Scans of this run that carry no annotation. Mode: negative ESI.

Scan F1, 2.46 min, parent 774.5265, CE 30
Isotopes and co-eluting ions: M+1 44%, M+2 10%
{774.5319, 1000} / {325.1980, 40} / {724.5494, 36} / {700.5477, 26} / {571.4609, 21} / {293.1827, 19}

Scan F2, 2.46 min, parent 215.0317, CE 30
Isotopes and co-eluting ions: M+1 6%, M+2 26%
{85.0318, 1000} / {59.0161, 750} / {112.0174, 459}

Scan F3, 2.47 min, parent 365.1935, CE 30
{59.0109, 1000}

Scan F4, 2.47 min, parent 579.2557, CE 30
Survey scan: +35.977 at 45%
{579.2826, 1000}

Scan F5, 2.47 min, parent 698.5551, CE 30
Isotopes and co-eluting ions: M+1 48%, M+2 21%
{495.4420, 1000} / {493.8735, 53} / {638.2710, 48} / {59.0128, 46} / {648.4454, 36} / {283.2616, 32}

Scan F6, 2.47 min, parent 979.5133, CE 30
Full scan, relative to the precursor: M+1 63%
{979.5178, 1000} / {889.6337, 81} / {905.5993, 61} / {919.6511, 58} / {904.6578, 42} / {674.3528, 42} / {919.6267, 37} / {905.6359, 33} / {817.5188, 29} / {933.5643, 18} / {398.1523, 16} / {667.3108, 10} / {857.6022, 6} / {774.5157, 6}

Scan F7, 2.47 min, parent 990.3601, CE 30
{397.1277, 1000} / {674.3587, 895} / {930.5095, 750} / {654.3053, 604} / {674.3298, 511} / {714.3190, 473} / {673.3303, 459} / {398.1425, 353} / {681.3480, 308} / {275.2042, 294} / {673.3656, 255} / {930.5440, 240} / {672.3288, 230} / {655.3300, 202} / {706.2875, 157} / {655.2994, 151} / {979.5632, 123} / {379.1084, 115} / {653.3198, 101} / {276.2078, 98} / {274.1871, 98} / {398.1280, 79} / {273.1760, 65} / {957.5807, 61} / {682.3643, 51} / {301.2191, 34}

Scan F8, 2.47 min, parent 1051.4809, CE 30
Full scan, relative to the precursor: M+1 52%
{1015.4863, 1000} / {92.9261, 597} / {1015.5443, 314} / {94.9257, 120} / {116.9214, 106}

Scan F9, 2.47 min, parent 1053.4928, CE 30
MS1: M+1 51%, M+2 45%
{1017.5104, 1000} / {94.9238, 702} / {1015.5012, 476} / {1015.5354, 285} / {993.5332, 282} / {92.9296, 273} / {1017.5510, 190} / {94.9789, 146} / {94.9322, 116}

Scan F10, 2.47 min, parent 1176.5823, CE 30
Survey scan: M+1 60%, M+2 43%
{993.5323, 1000} / {218.0249, 126} / {168.0323, 68}

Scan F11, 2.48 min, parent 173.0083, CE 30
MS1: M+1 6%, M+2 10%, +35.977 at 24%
{59.0141, 1000}

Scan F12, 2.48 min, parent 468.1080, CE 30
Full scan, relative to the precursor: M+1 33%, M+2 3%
{125.0237, 1000} / {256.2309, 984} / {305.0885, 537} / {112.0417, 533} / {211.1682, 487} / {97.0286, 385} / {212.1718, 326} / {255.2326, 268} / {166.0138, 216} / {119.0325, 183} / {101.0254, 112} / {61.9905, 44}

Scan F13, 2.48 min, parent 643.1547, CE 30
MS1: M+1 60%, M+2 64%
{531.1655, 1000} / {643.1548, 758} / {607.1818, 610} / {563.1923, 111} / {503.1816, 39} / {535.2091, 37}

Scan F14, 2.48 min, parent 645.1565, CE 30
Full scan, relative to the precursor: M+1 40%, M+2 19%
{645.1602, 1000} / {533.1697, 596} / {531.1689, 457} / {609.1833, 378} / {607.1776, 353} / {565.1843, 82} / {643.1625, 51} / {535.2067, 50} / {563.1938, 48} / {448.2888, 37} / {609.2039, 36} / {503.1636, 32} / {551.1699, 27} / {256.2476, 23} / {601.3219, 21} / {518.1052, 20}

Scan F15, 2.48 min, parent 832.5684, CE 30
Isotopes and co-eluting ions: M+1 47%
{832.5704, 1000} / {800.5411, 150} / {744.4852, 46} / {744.4625, 24} / {782.6020, 22} / {780.5745, 14} / {436.2792, 13} / {363.2517, 12} / {364.1877, 11} / {758.6058, 9} / {829.9117, 9} / {418.2734, 8} / {630.4054, 8} / {814.5881, 7} / {602.4197, 6} / {283.1888, 5} / {684.4594, 5}

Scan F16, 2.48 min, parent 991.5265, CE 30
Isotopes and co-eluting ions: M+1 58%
{991.5226, 1000} / {931.5439, 60} / {655.3345, 42} / {673.3464, 23} / {397.1328, 19} / {699.3583, 17} / {275.2012, 16} / {379.1258, 11} / {955.5363, 6}

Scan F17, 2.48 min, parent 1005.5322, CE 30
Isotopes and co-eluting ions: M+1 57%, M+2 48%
{993.5342, 1000} / {1005.5363, 848}

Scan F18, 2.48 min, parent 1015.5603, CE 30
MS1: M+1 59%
{699.3599, 1000} / {397.1342, 305} / {955.5407, 300} / {681.3449, 143} / {301.2155, 90} / {653.3111, 68} / {415.1412, 55} / {273.1825, 42} / {671.3270, 37} / {955.5049, 36}

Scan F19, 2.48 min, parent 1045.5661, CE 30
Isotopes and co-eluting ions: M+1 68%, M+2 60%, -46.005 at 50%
{1045.5687, 1000} / {985.5943, 21} / {657.3379, 14} / {327.2356, 9} / {681.3416, 7} / {985.5186, 6} / {674.3486, 6}

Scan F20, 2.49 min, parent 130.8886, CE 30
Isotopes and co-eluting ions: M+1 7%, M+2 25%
{130.8899, 1000} / {67.0213, 954} / {100.9373, 878}

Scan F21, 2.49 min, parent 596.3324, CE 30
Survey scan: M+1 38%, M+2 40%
{546.3403, 1000} / {327.2329, 963} / {283.2394, 283} / {218.1053, 129} / {522.3771, 58} / {283.2655, 46} / {522.4108, 36} / {501.2689, 35}

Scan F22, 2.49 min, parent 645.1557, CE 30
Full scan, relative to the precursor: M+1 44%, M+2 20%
{645.1570, 1000} / {531.1631, 609} / {533.1663, 580} / {607.1829, 359} / {609.1814, 245} / {563.1885, 65} / {609.2150, 35} / {532.1713, 33} / {565.1809, 29} / {503.1709, 29}

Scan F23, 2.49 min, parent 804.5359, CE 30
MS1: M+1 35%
{804.5453, 1000} / {772.5150, 179} / {716.4454, 102} / {730.5795, 98} / {754.5694, 95} / {752.5529, 46} / {786.5568, 25} / {281.2430, 20} / {752.5862, 20} / {335.2299, 19} / {255.1533, 18} / {436.2747, 18} / {754.6196, 13} / {305.2340, 13} / {754.5459, 10} / {303.2160, 8} / {532.3391, 8} / {418.2760, 7} / {801.9579, 7} / {336.1552, 7} / {609.2123, 6}

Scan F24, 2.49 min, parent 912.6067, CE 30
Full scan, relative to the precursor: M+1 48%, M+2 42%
{862.6221, 1000} / {912.6104, 555} / {828.6012, 113} / {830.5866, 91} / {828.6321, 61} / {743.5187, 39} / {804.5335, 33}

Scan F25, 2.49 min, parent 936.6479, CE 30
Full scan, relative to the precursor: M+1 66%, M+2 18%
{862.6113, 1000} / {876.6379, 984} / {846.6276, 663} / {814.5963, 614} / {774.5371, 507} / {862.6359, 401} / {774.5072, 264} / {448.3230, 248} / {682.3552, 190} / {936.6478, 165} / {830.5819, 164} / {379.1284, 142} / {302.2139, 77} / {398.1458, 76} / {397.1344, 57} / {862.6730, 56} / {301.2131, 55} / {774.5649, 53} / {651.3659, 48} / {634.3508, 48} / {633.3300, 48} / {589.4438, 46} / {258.2293, 41} / {392.2287, 38} / {785.5546, 35} / {277.2115, 32} / {253.2173, 30}

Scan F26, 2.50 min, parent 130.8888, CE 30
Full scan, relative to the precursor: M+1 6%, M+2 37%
{130.8900, 1000}

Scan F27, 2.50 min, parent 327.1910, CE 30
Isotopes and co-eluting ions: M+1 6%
{114.0560, 1000} / {68.0523, 86}

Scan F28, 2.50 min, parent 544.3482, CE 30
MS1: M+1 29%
{494.3571, 1000}

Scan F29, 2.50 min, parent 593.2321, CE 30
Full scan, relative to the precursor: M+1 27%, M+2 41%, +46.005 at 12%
{557.2502, 1000} / {253.0971, 606} / {557.2965, 200}

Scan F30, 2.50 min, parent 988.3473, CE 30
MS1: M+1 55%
{816.5666, 1000} / {816.6065, 1000} / {784.5540, 981} / {784.5964, 817} / {816.5866, 333}

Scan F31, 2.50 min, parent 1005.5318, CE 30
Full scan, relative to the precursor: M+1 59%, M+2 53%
{1005.5372, 1000} / {969.5359, 7} / {301.2157, 7} / {958.5759, 6}

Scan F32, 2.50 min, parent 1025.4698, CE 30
{1005.5333, 1000} / {989.4932, 434} / {92.9278, 375} / {1005.5870, 167} / {989.4597, 124} / {1025.4800, 84} / {94.9270, 51}

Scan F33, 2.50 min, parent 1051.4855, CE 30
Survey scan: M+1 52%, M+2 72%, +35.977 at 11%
{92.9280, 1000} / {1015.4909, 561} / {1015.5139, 436} / {1025.5782, 250} / {94.9240, 197} / {1015.4567, 62}

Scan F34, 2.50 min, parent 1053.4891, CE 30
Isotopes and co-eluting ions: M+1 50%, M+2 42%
{1017.5031, 1000} / {94.9262, 826} / {1015.4457, 585} / {1015.5073, 317} / {1017.5381, 195} / {92.9264, 192} / {60.9845, 36} / {60.0495, 36} / {58.9710, 35}

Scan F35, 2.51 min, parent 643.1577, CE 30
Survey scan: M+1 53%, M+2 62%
{531.1665, 1000} / {643.1595, 802} / {607.1849, 681} / {563.1943, 77} / {503.1713, 32}

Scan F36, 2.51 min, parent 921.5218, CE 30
{921.5330, 1000} / {829.6233, 225} / {531.1704, 152} / {643.1508, 132} / {744.5202, 90} / {607.1735, 81} / {871.6340, 70} / {847.6394, 55} / {847.5945, 28} / {871.6609, 14}

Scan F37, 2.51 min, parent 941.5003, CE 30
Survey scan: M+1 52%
{941.5081, 1000} / {921.5227, 16} / {379.1164, 16} / {905.5312, 12} / {397.1200, 8} / {889.6237, 8} / {673.3321, 7} / {655.3364, 7} / {647.3270, 7} / {275.2082, 7} / {873.5594, 6} / {397.1357, 5} / {649.3358, 5}

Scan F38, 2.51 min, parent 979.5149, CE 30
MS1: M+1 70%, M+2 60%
{979.5176, 1000} / {967.5172, 549} / {655.3358, 29} / {933.5700, 21} / {943.5460, 19}

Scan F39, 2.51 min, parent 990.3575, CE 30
{674.3523, 1000} / {673.3336, 656} / {397.1296, 647} / {930.5266, 587} / {301.2184, 324} / {979.5110, 282} / {979.5461, 282} / {415.1392, 258} / {930.5043, 220} / {930.5606, 220} / {655.3165, 200} / {656.3365, 154} / {655.3482, 154} / {654.3194, 154} / {398.1285, 144} / {273.1845, 139} / {645.3103, 122} / {275.2055, 110} / {398.1486, 72} / {674.3768, 62} / {673.3538, 62} / {673.3022, 62} / {248.1770, 57} / {673.3714, 31}

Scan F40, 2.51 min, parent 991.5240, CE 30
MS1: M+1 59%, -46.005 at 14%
{991.5216, 1000} / {931.5430, 38} / {655.3329, 30} / {397.1315, 18} / {673.3373, 17} / {699.3608, 17} / {275.2006, 11} / {379.1209, 8} / {681.3478, 5} / {955.5413, 5}

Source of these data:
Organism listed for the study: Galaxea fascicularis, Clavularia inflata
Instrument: ABI Sciex 6600 TripleTOF
Study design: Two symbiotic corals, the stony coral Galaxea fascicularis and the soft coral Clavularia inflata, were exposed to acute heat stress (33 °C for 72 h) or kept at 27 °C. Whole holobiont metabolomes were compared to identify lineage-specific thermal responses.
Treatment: heat stress (33 °C)
Material: whole coral holobiont
Time: 72 h
Method: HILIC, negative mode
Run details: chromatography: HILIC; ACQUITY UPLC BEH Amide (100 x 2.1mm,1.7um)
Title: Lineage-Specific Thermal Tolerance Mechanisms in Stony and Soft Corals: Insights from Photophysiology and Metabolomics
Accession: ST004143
